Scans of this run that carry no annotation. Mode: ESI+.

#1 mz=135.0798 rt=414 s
   Product m/z         I(rel)
-----------------------------
      107.0395             22
      135.0804            100

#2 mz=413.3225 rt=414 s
   Product m/z         I(rel)
-----------------------------
      135.1155              3
      159.0965              2
      175.1350              2
      189.0975              3
      201.1589              4
      231.2107              2
      232.1831              2
      241.1594              2
      255.2103              2
      271.2528              2
      275.1758              3
      275.2078              2
      312.2037              3
      327.2226              2
      337.2984              2
      377.1919              2
      377.3194              2
      378.2735              2
      383.2133              2
      395.3231              2
      396.3673              3
      397.2846              4
      397.3276              4
      411.1006              2
      411.2477              2
      411.3067              6
      411.3786              2
      413.3254            100

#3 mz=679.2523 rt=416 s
   Product m/z         I(rel)
-----------------------------
      140.0173              2
      337.1031             71
      338.1037             16
      365.0104              2
      365.1381            100
      366.0486              4
      366.1340             31
      367.1327              4
      536.3171              2
      676.3790              2
      677.4658             21

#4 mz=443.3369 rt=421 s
   Product m/z         I(rel)
-----------------------------
      143.0749              5
      146.0719              4
      147.0702              4
      191.1737              5
      217.1933              3
      235.0743              3
      245.2320              4
      253.1758              3
      258.9879              3
      261.0817              4
      269.1164              3
      288.1889              4
      297.2238              4
      361.3291              3
      381.3170              3
      400.3759              4
      409.3386              4
      415.3570              3
      423.3025              4
      423.3257              4
      425.3660              5
      426.3033              3
      426.3830              3
      427.3648              5
      429.0800              8
      441.2832             11
      441.3196             20
      443.3363            100

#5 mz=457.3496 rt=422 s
   Product m/z         I(rel)
-----------------------------
      100.0824              4
      103.1232              3
      110.1105              3
      111.0756              4
      136.1240              4
      141.0954              3
      177.1564              3
      191.1723              3
      207.0355              4
      213.1096              4
      227.1844              3
      245.2229              3
      246.2338              3
      257.2025              3
      277.1485              3
      303.1743              4
      309.2732              3
      325.2906              8
      377.3416              3
      396.3124              3
      426.2567              3
      437.3439              4
      439.3056              3
      439.3488              4
      442.3405              3
      455.2640              4
      455.3558              6
      457.3513            100

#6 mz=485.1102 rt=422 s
   Product m/z         I(rel)
-----------------------------
       95.0833             16
      133.0976              9
      135.1132             10
      161.1307             13
      167.1480             12
      171.1087             12
      175.1293             11
      187.1470             15
      189.1627             10
      191.1740             12
      275.2426             10
      283.1782             13
      325.1884             13
      329.2050              9
      330.2282             13
      370.2247              9
      375.1693             14
      385.4030             10
      423.3116             11
      427.3134              9
      442.3224              9
      467.3578             12
      469.3155             12
      482.3315             10
      482.3773              9
      483.2347             11
      483.3200             11
      485.1156            100

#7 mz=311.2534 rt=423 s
   Product m/z         I(rel)
-----------------------------
       81.0692              8
       97.0882              8
      115.0703              6
      137.1322              6
      151.1028              7
      153.1150              6
      161.1268             10
      165.1302              6
      175.1447              6
      185.1323              7
      195.1717              7
      201.1609              8
      203.1283              8
      209.1352              7
      221.1486              7
      227.1313              8
      232.2031              8
      235.1053              7
      253.1588              8
      275.2666             10
      277.2113              8
      278.2083              7
      292.1802              9
      293.2587              6
      309.1316              6
      309.1912              9
      309.2459             10
      311.2528            100

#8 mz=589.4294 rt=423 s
   Product m/z         I(rel)
-----------------------------
      141.1314              7
      147.1170              3
      176.8750              3
      195.0977              5
      233.0804              5
      259.1648              4
      277.1914              4
      283.1526              4
      311.1741              3
      315.1315              3
      336.2425              5
      337.1156              6
      339.1927              3
      365.1552              3
      373.1455              3
      394.3265              3
      394.3511              3
      409.3453             11
      412.3620              3
      474.2625              4
      474.9675              3
      529.3365              3
      529.3949              3
      570.3802              3
      573.3923              4
      575.4854              4
      586.3666              5
      589.4268            100

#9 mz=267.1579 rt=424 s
   Product m/z         I(rel)
-----------------------------
      149.0891             69
      156.1447             78
      159.1703             27
      179.1425             78
      205.1662             70
      237.1521             45
      248.1336            100
      251.1700             64

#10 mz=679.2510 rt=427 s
   Product m/z         I(rel)
-----------------------------
      337.1042             51
      338.1126             10
      339.1083              2
      365.1377            100
      366.1393             17
      677.4801              8

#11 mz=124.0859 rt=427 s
   Product m/z         I(rel)
-----------------------------
      115.9649             22
      124.0878            100

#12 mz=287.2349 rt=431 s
   Product m/z         I(rel)
-----------------------------
       95.0866             60
      111.1106             42
      114.1001             55
      125.0910             60
      135.0872             45
      163.1167             51
      165.1192             76
      175.1090             34
      191.1759             56
      198.1373             59
      213.1674             61
      219.0403             72
      231.1839            100
      270.2098             47
      285.2541             49

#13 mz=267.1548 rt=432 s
   Product m/z         I(rel)
-----------------------------
       95.0874             11
       98.0822              8
      171.1276              7
      173.0861             12
      207.2130              4
      249.2198              7
      267.1549            100

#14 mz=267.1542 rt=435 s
   Product m/z         I(rel)
-----------------------------
       99.0872             31
      203.1747             84
      211.1053            100
      231.2075             82
      250.1451             80
      251.0996             98
      251.1693             88
      265.2467             98

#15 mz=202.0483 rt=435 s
   Product m/z         I(rel)
-----------------------------
      151.2968            100

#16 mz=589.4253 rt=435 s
   Product m/z         I(rel)
-----------------------------
      119.0850              3
      175.0693              4
      179.1804              3
      187.1021              4
      209.0781              4
      220.9002              3
      225.0492              4
      250.1138              4
      259.0152              6
      291.1170              4
      295.2057              3
      296.2344              6
      317.1832              6
      321.2170              5
      349.3124              5
      359.2016              4
      377.2252              3
      387.2529              5
      395.1834              6
      411.2512              4
      411.3566             31
      412.3678              9
      443.3523              7
      484.3372              3
      571.3986              3
      572.3373              4
      587.3857              8
      589.4254            100

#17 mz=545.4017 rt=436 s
   Product m/z         I(rel)
-----------------------------
      115.0785              2
      125.1263              2
      183.0886              2
      214.1905              2
      217.1058              3
      226.1675              2
      227.2390              2
      233.0684              3
      234.0875              2
      234.1642              3
      330.2355              3
      333.2191              2
      337.0480              3
      337.1017             19
      338.0775              2
      341.1715              2
      361.1360              2
      385.1684              2
      465.2703              2
      508.3228              2
      511.3663              3
      528.3990              3
      542.4150              5
      543.2429              2
      543.3154              3
      543.3582              3
      543.3939              3
      545.4002            100

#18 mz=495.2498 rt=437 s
   Product m/z         I(rel)
-----------------------------
      137.0647             35
      161.0592             41
      208.1420             41
      214.0050             48
      256.2241             35
      265.1533             31
      283.1855             57
      283.2628             31
      287.1927             34
      327.0616             38
      337.0994             77
      340.2727             36
      355.2750             37
      401.2534             36
      431.3117             43
      437.3339             88
      441.1109             40
      441.1917             51
      441.3309             41
      447.3221             43
      479.3839            100
      480.3687             54
      480.4160             78
      492.3932             44
      493.2448             68
      493.2759             42
      493.3300             99
      493.3959             44

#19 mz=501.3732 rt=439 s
   Product m/z         I(rel)
-----------------------------
       99.0408              4
      172.1126              5
      197.0958              3
      206.1535              7
      221.1595              5
      233.0621              3
      245.1157              4
      252.2375              3
      257.1772              3
      261.0487              3
      261.0900              5
      265.1478              6
      289.1067              4
      322.3233              4
      332.2084              4
      357.2271              4
      360.1877              3
      371.2337              3
      374.2615              4
      452.2907              3
      458.3163              3
      463.2850              4
      481.3208              4
      482.3674              6
      483.3365              7
      498.3246              5
      499.3602              5
      501.3743            100

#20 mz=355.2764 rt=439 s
   Product m/z         I(rel)
-----------------------------
       85.0631             90
       97.1039             41
      101.0427             72
      113.0823             85
      164.1416             82
      175.1382             52
      187.1461             70
      209.1534             58
      240.0804             87
      247.2500             58
      261.2360             90
      262.2216             28
      265.2631             82
      273.1811             68
      279.2110             39
      289.2686             66
      296.2828             33
      322.2421             62
      331.0338             54
      331.2621             30
      331.2951             68
      339.2854             67
      349.3024             53
      353.2051             72
      353.2379             71
      353.2647            100

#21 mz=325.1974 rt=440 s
   Product m/z         I(rel)
-----------------------------
      149.1252              5
      172.1471              4
      178.1376              3
      255.2379              4
      265.2081              4
      292.3270              2
      307.2752              3
      325.1951            100

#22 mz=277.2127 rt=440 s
   Product m/z         I(rel)
-----------------------------
      223.1465             21
      277.2145            100

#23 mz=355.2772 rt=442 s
   Product m/z         I(rel)
-----------------------------
      111.0698             17
      117.0675             16
      119.0740             13
      157.1056             17
      159.0756             11
      189.8796              5
      220.2145             17
      228.1971             10
      229.1583             18
      277.1887             12
      278.2964             11
      313.2899             11
      317.2742             13
      331.3048             36
      332.2720              7
      335.2773             12
      353.2343             16
      353.2673             11
      355.2753            100

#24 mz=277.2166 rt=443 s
   Product m/z         I(rel)
-----------------------------
       93.0728             14
      105.0730             21
      111.0742             17
      125.0910             16
      165.0849             21
      209.0202             22
      233.1337             17
      250.2221             23
      258.1734             15
      263.2228             15
      275.2228             14
      277.2169            100

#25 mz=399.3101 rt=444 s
   Product m/z         I(rel)
-----------------------------
      157.0722             34
      184.1649             43
      193.1038             39
      195.1458             47
      201.1506             53
      204.0668             62
      214.0838             35
      218.1923             33
      233.0471             36
      240.1284             68
      255.1601             32
      256.1671             50
      285.0101             51
      293.2808             45
      293.3024             37
      311.2941             51
      318.1861             44
      322.3027             52
      338.3197             47
      364.3300             61
      365.3052             52
      379.2115             44
      379.3384             75
      384.3088             47
      397.2082             49
      397.2739             71
      397.3014            100
      397.4322             72

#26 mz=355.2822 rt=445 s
   Product m/z         I(rel)
-----------------------------
      100.0954             28
      117.0686             20
      121.0654             25
      127.0860             18
      141.0890              7
      179.0681             17
      195.0631             21
      213.1948             17
      219.0756              4
      239.1877             16
      247.0888              6
      265.2433             11
      295.2746             15
      297.2475             10
      331.2514             12
      331.3055             45
      332.3156             27
      337.3047             15
      338.2032             15
      349.3259             11
      353.2664             13
      355.2812            100

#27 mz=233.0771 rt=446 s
   Product m/z         I(rel)
-----------------------------
       76.0427              7
      233.0755            100

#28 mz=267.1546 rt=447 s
   Product m/z         I(rel)
-----------------------------
      162.1230             14
      163.1467             10
      173.9107              7
      247.1878             13
      247.2304             14
      249.1029             11
      251.2116             10
      267.1517            100

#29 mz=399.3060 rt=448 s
   Product m/z         I(rel)
-----------------------------
       97.0797             11
      160.1026              4
      171.0941              9
      171.1188             10
      198.1894              6
      214.0795             11
      283.2120              7
      284.1933              6
      297.2061              7
      298.2004             13
      317.2091              6
      317.2519              4
      322.2140             10
      324.1465              4
      345.1436              8
      345.3206              9
      379.2479             11
      384.2727              4
      397.2973             19
      397.3235              9
      399.3082            100

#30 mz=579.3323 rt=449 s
   Product m/z         I(rel)
-----------------------------
      145.1004             15
      180.9894             38
      207.0038             18
      216.9907             18
      221.1134             15
      235.0037             37
      237.0535             31
      262.9946            100
      263.9985             16
      265.1347             16
      265.1539             16
      267.1621             26
      275.0627             24
      319.0365             21
      319.0641             17
      337.1179             25
      339.0885             16
      349.1653             22
      365.1416             19
      375.1204             20
      376.1427             20
      449.1940             29
      505.2275             16
      505.2679             21
      523.2644             28
      543.3464             17
      577.4056             19
      579.3279             93

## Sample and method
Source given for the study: environmental samples
MS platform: maXis
Sample: treatment: cadaver decomposition; setting: semi-arid steppe facility; material: soil swab near human cadaver; method: reverse phase C18, positive ESI, maXis II
Project: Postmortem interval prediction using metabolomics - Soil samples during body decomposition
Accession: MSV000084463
